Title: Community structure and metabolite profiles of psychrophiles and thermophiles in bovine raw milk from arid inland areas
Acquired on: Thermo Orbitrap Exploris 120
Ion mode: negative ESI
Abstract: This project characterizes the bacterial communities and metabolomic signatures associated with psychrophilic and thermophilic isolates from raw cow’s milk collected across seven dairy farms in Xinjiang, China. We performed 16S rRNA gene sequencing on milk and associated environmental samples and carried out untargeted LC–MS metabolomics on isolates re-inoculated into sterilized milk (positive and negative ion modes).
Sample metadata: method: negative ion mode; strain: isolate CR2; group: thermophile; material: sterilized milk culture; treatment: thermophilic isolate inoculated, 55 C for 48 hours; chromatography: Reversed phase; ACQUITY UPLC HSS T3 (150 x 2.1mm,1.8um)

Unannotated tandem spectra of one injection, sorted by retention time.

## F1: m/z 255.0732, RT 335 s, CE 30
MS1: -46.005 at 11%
54.718 95
140.701 86
159.209 69
160.679 100
199.746 83

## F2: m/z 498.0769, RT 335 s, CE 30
214.954 51
328.396 44
461.102 100
462.098 75
484.278 47

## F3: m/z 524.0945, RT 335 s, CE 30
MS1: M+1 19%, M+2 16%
61.989 100
94.996 9
116.929 19
150.142 12
206.218 12
334.817 9
391.235 25
392.241 13

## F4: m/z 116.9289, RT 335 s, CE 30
73.030 1
99.926 2
116.929 100

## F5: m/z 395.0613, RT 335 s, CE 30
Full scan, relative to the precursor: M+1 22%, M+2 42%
61.989 15
116.929 14
226.988 70
269.034 51
277.218 24
309.177 30
310.177 18
311.093 100
311.172 42
349.012 30
377.177 30
388.347 11

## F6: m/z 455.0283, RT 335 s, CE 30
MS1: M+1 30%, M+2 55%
391.236 97
409.247 100
419.054 17

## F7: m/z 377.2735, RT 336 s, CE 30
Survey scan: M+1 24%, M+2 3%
53.559 91
77.616 93
79.676 100
100.363 97

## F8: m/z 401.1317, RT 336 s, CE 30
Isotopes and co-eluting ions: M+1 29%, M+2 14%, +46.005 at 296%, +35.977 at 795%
251.025 5
269.034 100
270.036 7

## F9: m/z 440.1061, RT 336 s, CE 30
187.946 35
269.037 70
270.033 30
271.063 44
301.136 27
397.205 100
425.987 25
432.476 26

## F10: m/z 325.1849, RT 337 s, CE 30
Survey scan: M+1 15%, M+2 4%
58.753 2
65.688 2
80.196 2
99.232 2
126.466 2
158.412 2
172.961 2
325.185 100

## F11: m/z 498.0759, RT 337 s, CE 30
241.774 39
246.953 34
461.096 81
462.102 100

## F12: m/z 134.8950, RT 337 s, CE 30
134.048 2
134.867 9
134.895 100
134.922 1
134.940 1
135.032 1

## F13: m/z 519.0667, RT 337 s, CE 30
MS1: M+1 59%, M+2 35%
348.013 49
349.008 100
350.011 28
463.103 21

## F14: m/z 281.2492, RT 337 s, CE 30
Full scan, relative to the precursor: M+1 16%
281.218 3
281.249 100

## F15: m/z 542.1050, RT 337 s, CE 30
61.989 81
123.026 7
224.069 7
255.234 72
256.237 100
257.239 9
481.316 23
527.506 6

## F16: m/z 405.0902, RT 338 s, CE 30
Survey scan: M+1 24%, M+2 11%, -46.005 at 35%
141.958 18
226.986 93
269.035 100
270.037 26
320.095 44
321.079 95
335.118 32
336.150 64
390.148 66

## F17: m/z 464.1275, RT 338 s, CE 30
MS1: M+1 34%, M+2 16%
61.989 100
419.053 3

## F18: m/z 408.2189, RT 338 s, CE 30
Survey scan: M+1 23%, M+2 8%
55.054 6
77.964 8
184.853 6
272.095 18
273.079 17
323.095 31
324.097 13
338.118 61
339.118 40
340.132 8
391.236 13
408.222 100

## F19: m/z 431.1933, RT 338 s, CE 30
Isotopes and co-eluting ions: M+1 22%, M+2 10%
70.043 6
162.917 10
177.200 7
177.904 8
178.912 20
413.184 14
431.195 100

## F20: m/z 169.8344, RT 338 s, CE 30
63.003 11
121.942 12
125.025 57
132.868 25
134.866 100
169.834 46

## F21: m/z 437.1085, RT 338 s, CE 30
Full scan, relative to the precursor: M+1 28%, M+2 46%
120.960 12
204.043 2
269.035 100
270.037 6
368.126 3
401.132 7

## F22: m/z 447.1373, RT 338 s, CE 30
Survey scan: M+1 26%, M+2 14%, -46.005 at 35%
225.901 6
239.145 6
269.034 100
270.036 58
271.032 11

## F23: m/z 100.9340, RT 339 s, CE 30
59.014 1
73.030 2
100.934 100

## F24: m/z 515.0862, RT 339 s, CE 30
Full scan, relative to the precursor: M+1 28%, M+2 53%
91.113 2
346.958 4
347.012 100
348.012 10
461.099 20
462.100 4

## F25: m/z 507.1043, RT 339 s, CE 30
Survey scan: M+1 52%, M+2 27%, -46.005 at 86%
161.855 7
281.250 45
389.363 6
399.000 6
461.099 100
462.098 19
502.823 6

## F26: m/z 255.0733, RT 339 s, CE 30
61.514 100
62.829 84
101.378 83
106.434 93

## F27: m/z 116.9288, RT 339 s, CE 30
73.030 1
99.926 2
116.929 100

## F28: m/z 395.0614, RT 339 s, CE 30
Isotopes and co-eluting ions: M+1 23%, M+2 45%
59.014 26
109.002 13
116.929 29
174.805 14
226.987 100
269.034 77
277.218 24
278.311 13
311.094 72
311.136 14
319.795 15
326.118 22
338.755 13
349.016 27
359.088 17
377.178 38

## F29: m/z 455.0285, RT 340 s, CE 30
79.102 10
168.058 10
254.066 11
391.236 100
409.247 85
419.049 12

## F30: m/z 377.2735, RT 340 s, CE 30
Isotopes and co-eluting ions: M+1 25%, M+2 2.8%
181.977 94
186.028 100
204.219 96
328.154 97

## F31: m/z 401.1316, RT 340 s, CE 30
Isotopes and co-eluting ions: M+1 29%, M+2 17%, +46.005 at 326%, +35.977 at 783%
251.025 5
269.035 100
270.035 6

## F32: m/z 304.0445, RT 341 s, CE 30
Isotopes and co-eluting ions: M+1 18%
55.288 5
58.103 6
65.966 4
66.206 5
74.509 5
107.228 5
304.045 100

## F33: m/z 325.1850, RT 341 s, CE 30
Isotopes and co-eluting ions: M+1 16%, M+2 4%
207.225 1
307.712 1
325.185 100

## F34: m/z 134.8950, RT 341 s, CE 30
134.048 1
134.867 9
134.895 100
134.922 1
134.940 1
135.032 1

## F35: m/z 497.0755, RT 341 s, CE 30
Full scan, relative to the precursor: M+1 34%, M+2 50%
218.135 13
232.908 15
461.099 100
462.099 17

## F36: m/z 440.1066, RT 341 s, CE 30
269.034 94
270.037 39
271.063 49
303.090 50
371.965 30
397.206 100
398.135 33
407.191 31

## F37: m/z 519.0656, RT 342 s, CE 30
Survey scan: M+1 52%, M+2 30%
82.007 19
116.929 22
173.182 20
347.012 31
348.014 55
349.010 100
350.011 35

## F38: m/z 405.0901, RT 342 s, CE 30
58.085 5
88.094 4
100.060 4
226.987 20
269.034 15
320.092 6
321.078 100
321.123 5
336.148 15
390.148 49

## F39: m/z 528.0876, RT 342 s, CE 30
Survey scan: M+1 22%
60.090 11
61.989 100
149.058 10
186.926 9
264.264 9
498.021 10

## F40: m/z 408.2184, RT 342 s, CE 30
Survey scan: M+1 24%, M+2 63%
140.914 4
152.996 16
181.025 5
272.094 17
273.077 11
275.882 4
311.156 6
312.139 7
323.093 21
324.097 11
338.117 86
338.164 6
339.117 51
340.132 5
391.238 14
408.221 100

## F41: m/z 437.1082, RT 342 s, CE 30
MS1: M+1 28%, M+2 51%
84.052 3
116.929 5
152.996 4
268.996 4
269.034 100
270.036 8
401.134 8

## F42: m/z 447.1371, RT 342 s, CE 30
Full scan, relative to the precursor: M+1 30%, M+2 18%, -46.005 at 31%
269.034 100
270.036 8
401.135 2

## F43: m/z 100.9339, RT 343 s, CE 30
59.014 1
73.030 2
100.934 100

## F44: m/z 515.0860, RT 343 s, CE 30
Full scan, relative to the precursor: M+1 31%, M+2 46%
347.012 100
348.013 9
461.098 21
462.102 2
469.216 2

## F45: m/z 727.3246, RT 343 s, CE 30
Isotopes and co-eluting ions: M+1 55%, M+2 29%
247.798 2
325.185 100
326.189 7
680.603 2

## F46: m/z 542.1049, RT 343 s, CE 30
61.989 100
135.046 9
224.070 13
255.233 70
256.238 81
257.239 10
325.184 11
431.487 9
452.502 9
481.315 23

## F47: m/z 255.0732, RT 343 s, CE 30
117.557 100
137.259 99

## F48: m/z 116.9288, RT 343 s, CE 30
73.030 1
99.926 2
116.929 100

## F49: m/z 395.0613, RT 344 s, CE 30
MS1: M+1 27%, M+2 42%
59.014 17
100.934 100
116.929 25
226.988 38
269.036 44
311.094 58
326.116 24
326.189 87
327.186 37
349.013 25
377.178 37

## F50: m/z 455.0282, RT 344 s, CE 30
100.934 12
248.100 10
325.187 17
391.236 100
409.246 86

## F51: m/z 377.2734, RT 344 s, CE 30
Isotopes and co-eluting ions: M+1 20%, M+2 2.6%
293.181 100
295.111 78
307.093 90
307.677 88

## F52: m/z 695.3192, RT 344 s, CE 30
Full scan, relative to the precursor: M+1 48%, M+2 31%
96.960 3
171.104 3
266.991 2
279.235 4
293.138 4
293.180 100
294.184 6
325.187 3
399.097 2
600.601 3

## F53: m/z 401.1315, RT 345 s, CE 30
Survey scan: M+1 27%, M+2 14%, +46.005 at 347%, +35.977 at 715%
251.024 5
269.035 100
270.035 8

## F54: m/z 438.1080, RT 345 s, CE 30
65.999 55
120.960 27
269.034 100
270.035 23
325.072 30

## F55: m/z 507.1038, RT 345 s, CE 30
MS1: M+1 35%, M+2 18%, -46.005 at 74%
68.997 5
150.877 6
281.251 23
461.099 100
462.102 16

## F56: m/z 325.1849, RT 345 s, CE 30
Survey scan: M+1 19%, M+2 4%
325.052 1
325.085 1
325.185 100

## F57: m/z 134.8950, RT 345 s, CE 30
134.048 1
134.867 8
134.895 100
134.922 1
134.940 1

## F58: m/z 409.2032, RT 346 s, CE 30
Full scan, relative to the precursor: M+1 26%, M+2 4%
78.959 4
152.996 25
229.088 5
272.093 5
273.077 22
274.080 2
276.878 2
284.142 3
297.113 1
311.128 1
312.136 6
324.095 1
325.109 4
325.183 2
338.115 2
339.116 6
340.129 10
365.211 1
381.207 1
391.235 22
392.236 2
409.203 100

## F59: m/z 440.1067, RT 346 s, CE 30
116.929 21
248.058 43
251.812 25
269.035 100
270.035 41
271.062 41
303.090 62
370.146 38
397.207 52
398.138 24
407.189 40
415.780 26

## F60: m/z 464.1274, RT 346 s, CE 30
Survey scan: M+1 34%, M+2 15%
61.989 100
419.054 3

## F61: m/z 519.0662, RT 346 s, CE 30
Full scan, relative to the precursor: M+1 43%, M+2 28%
116.929 41
220.164 25
339.245 28
347.013 28
348.013 81
349.012 100
350.011 28

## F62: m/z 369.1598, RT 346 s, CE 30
134.031 12
144.089 11
168.990 26
323.333 100

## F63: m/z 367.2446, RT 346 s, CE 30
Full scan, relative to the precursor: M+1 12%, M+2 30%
261.124 100
